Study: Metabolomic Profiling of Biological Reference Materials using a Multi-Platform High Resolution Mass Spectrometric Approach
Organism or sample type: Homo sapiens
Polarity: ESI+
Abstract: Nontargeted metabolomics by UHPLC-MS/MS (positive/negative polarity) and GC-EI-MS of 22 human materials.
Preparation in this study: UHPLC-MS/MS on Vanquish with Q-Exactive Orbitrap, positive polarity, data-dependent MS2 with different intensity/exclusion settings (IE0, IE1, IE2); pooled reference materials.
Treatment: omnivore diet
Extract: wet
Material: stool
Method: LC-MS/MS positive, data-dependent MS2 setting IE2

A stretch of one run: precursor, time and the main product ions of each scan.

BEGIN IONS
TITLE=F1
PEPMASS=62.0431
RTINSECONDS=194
50.2916 4
54.0782 5
59.5213 6
62.0431 100
END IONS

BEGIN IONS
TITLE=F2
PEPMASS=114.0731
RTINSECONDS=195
68.0495 8
72.9370 100
73.0467 5
90.9475 63
91.0572 19
108.9581 16
END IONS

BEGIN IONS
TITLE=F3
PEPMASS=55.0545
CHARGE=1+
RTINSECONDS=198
51.0232 2
53.0025 17
53.0389 37
55.0545 100
END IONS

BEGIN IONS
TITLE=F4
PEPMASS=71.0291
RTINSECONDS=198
53.0025 11
53.9395 5
58.9980 17
59.5213 100
68.5264 67
71.0290 66
END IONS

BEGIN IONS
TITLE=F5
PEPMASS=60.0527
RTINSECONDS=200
54.0059 1
54.0558 1
60.0527 100
END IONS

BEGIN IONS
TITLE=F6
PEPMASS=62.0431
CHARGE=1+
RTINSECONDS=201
50.3129 4
53.2713 4
62.0432 100
62.0461 13
END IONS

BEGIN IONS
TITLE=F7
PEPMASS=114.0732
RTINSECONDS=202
68.0495 5
72.9370 100
73.0467 5
90.9475 63
91.0572 21
108.9581 16
END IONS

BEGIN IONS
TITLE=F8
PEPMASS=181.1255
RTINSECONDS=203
56.0496 49
74.0598 100
84.0442 54
84.0807 69
86.0963 41
97.1087 31
124.0508 40
129.1020 50
130.0863 68
137.1075 69
138.9855 74
147.1123 50
163.0385 48
END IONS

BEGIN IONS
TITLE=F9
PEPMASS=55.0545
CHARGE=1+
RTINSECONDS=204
51.0233 2
53.0025 15
53.0389 42
55.0545 100
END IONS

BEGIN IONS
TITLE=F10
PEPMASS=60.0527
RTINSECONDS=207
60.0446 87
60.0527 100
60.0809 66
END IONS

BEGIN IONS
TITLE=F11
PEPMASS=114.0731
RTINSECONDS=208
72.0807 4
72.9370 100
73.0467 5
90.9475 64
91.0571 20
108.9580 16
END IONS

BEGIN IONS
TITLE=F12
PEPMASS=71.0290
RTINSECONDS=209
50.2365 4
50.5064 5
53.0025 13
55.4711 5
55.7014 5
55.9346 12
56.9651 12
58.9980 22
59.5213 100
59.8699 6
60.0218 6
60.2216 5
68.5264 44
71.0290 63
END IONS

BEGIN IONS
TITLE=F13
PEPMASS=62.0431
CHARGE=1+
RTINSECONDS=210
52.8900 5
59.5214 12
62.0432 100
END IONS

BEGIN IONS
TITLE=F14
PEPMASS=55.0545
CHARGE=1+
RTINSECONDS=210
51.0233 1
53.0025 13
53.0389 36
55.0545 100
END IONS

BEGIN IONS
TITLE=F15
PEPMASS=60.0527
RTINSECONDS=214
54.0058 1
58.0370 1
60.0527 100
END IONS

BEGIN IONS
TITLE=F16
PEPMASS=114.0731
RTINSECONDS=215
72.0807 4
72.9370 100
73.0466 6
90.9475 65
91.0572 22
108.9581 17
END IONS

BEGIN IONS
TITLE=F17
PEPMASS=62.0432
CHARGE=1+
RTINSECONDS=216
56.7040 4
59.5214 8
62.0432 100
END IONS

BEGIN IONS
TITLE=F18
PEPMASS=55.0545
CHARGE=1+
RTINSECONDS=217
51.0232 2
53.0025 14
53.0389 36
55.0545 100
END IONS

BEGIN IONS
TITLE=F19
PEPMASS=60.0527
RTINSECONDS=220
54.0057 1
60.0527 100
END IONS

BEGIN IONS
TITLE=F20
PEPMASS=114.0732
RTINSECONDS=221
72.0807 5
72.9371 100
73.0467 5
90.9476 65
91.0573 20
108.9581 16
END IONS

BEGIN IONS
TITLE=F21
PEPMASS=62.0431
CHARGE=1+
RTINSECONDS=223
59.5213 8
62.0432 100
END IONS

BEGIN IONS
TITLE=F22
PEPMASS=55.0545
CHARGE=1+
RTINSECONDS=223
51.0231 2
53.0025 17
53.0389 39
55.0545 100
END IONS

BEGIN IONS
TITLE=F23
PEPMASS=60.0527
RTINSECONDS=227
54.0059 1
60.0527 100
END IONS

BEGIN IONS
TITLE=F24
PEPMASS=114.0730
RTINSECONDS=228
72.0807 4
72.9370 100
73.0468 6
90.9475 66
91.0572 22
108.9581 16
END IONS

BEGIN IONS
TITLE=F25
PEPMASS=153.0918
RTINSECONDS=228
110.0347 100
128.0452 23
136.0139 8
END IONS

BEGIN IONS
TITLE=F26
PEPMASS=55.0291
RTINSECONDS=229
51.0232 6
53.0025 37
53.0389 100
END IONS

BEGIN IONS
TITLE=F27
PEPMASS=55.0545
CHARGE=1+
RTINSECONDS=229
53.0025 15
53.0136 2
53.0389 34
55.0545 100
END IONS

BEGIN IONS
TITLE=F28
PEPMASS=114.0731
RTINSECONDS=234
68.0495 5
72.0808 4
72.9371 100
73.0467 5
90.9476 66
91.0572 22
108.9582 18
END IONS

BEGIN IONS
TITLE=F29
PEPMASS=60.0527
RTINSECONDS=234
60.0446 82
60.0527 100
60.0809 55
END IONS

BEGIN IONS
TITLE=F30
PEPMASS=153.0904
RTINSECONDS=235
110.0347 100
128.0453 21
136.0140 7
END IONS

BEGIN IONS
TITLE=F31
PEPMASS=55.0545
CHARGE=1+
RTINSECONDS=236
51.0233 2
53.0025 14
53.0389 40
55.0545 100
END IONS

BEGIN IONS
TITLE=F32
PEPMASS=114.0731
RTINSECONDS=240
68.0495 4
72.0807 5
72.9370 100
73.0467 6
90.9476 64
91.0572 24
108.9581 17
END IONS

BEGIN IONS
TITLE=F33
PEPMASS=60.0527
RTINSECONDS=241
59.9609 1
60.0446 67
60.0527 100
60.0810 59
END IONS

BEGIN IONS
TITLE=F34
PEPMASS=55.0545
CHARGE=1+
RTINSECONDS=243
51.0233 1
53.0025 13
53.0137 2
53.0389 32
55.0545 100
END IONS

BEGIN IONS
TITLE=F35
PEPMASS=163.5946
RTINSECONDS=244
55.8935 19
55.9346 37
61.0526 19
90.9476 36
91.0571 32
121.0884 100
123.9455 27
136.0766 22
END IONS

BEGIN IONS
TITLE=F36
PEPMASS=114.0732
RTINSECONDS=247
72.0807 5
72.9370 100
73.0467 6
90.9476 62
91.0572 22
108.9581 16
END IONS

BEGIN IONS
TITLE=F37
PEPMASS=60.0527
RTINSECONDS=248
54.0059 1
60.0527 100
END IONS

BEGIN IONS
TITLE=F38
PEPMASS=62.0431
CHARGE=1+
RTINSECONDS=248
50.8104 4
59.5214 6
62.0432 100
END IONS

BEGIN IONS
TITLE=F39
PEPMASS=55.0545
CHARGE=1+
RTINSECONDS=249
53.0025 15
53.0389 36
55.0545 100
END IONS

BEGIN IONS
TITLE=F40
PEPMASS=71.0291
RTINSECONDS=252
50.1101 10
53.0024 22
55.9346 27
56.9651 12
58.9979 26
59.5212 94
68.5264 71
69.0267 13
69.3741 9
71.0290 100
END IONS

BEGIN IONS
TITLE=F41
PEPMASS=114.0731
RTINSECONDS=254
68.0495 4
72.0807 5
72.9370 100
73.0467 6
90.9475 63
91.0572 24
108.9581 16
END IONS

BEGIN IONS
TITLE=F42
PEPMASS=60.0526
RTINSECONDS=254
60.0446 61
60.0527 100
60.0809 57
END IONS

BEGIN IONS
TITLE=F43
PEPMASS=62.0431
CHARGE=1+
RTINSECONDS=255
59.6486 4
62.0432 100
END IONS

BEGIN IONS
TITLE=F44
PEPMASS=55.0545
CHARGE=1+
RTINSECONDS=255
51.0233 1
53.0025 15
53.0137 2
53.0389 37
55.0545 100
END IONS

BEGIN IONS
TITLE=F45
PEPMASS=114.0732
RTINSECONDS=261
72.0807 6
72.9370 100
73.0467 7
86.0317 6
90.9475 64
91.0572 27
108.9581 14
END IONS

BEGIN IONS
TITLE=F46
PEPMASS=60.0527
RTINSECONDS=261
60.0446 60
60.0527 100
60.0810 46
END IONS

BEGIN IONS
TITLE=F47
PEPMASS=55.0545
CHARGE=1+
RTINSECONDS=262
51.0232 3
53.0025 17
53.0389 34
55.0545 100
END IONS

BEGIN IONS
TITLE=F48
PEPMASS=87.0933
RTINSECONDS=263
57.0532 5
57.0575 12
58.0609 17
59.0687 5
69.0699 13
70.0732 100
END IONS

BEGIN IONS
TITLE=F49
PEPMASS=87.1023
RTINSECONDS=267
57.0575 9
58.0609 14
58.0654 4
59.0687 5
69.0699 9
70.0732 85
87.0996 100
END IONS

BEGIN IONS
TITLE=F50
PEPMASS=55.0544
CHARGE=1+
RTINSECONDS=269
53.0025 18
53.0389 36
55.0545 100
END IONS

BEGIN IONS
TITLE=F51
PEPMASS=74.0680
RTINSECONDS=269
56.0578 100
57.0336 5
74.0679 29
END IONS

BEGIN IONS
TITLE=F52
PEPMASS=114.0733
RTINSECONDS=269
68.0494 4
71.0321 6
72.0807 7
72.9370 100
73.0467 7
90.9475 67
91.0572 33
108.9581 16
END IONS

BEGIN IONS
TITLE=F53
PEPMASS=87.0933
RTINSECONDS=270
57.0575 9
58.0609 15
59.0687 7
69.0699 16
70.0732 100
END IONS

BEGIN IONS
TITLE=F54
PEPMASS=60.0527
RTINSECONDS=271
60.0446 50
60.0527 100
60.0810 41
END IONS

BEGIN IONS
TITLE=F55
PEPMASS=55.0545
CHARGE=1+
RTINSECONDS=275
53.0025 15
53.0389 37
55.0545 100
END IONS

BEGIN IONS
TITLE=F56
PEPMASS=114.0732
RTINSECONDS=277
72.0807 5
72.9370 100
73.0467 6
90.9476 65
91.0572 23
108.9581 16
END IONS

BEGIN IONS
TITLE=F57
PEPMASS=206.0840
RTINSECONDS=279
61.0108 7
112.0755 53
116.0527 13
119.0160 6
133.0315 39
158.1171 7
160.0788 100
160.1223 12
160.1334 8
188.0472 4
188.1271 5
206.0813 52
END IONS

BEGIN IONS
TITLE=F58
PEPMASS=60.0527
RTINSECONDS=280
52.0246 1
60.0527 100
END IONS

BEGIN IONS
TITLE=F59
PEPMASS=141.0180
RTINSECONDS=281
55.9456 64
66.8867 33
67.9351 54
95.0492 88
95.0602 61
95.0855 48
112.9665 69
113.0600 35
113.9632 38
115.9696 75
116.9719 92
117.9458 61
117.9662 92
117.9795 37
123.0436 61
123.0553 100
130.9772 49
135.9560 68
141.0175 61
END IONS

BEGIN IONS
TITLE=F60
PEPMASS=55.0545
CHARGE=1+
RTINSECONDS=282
51.0233 2
53.0025 14
53.0389 35
55.0545 100
END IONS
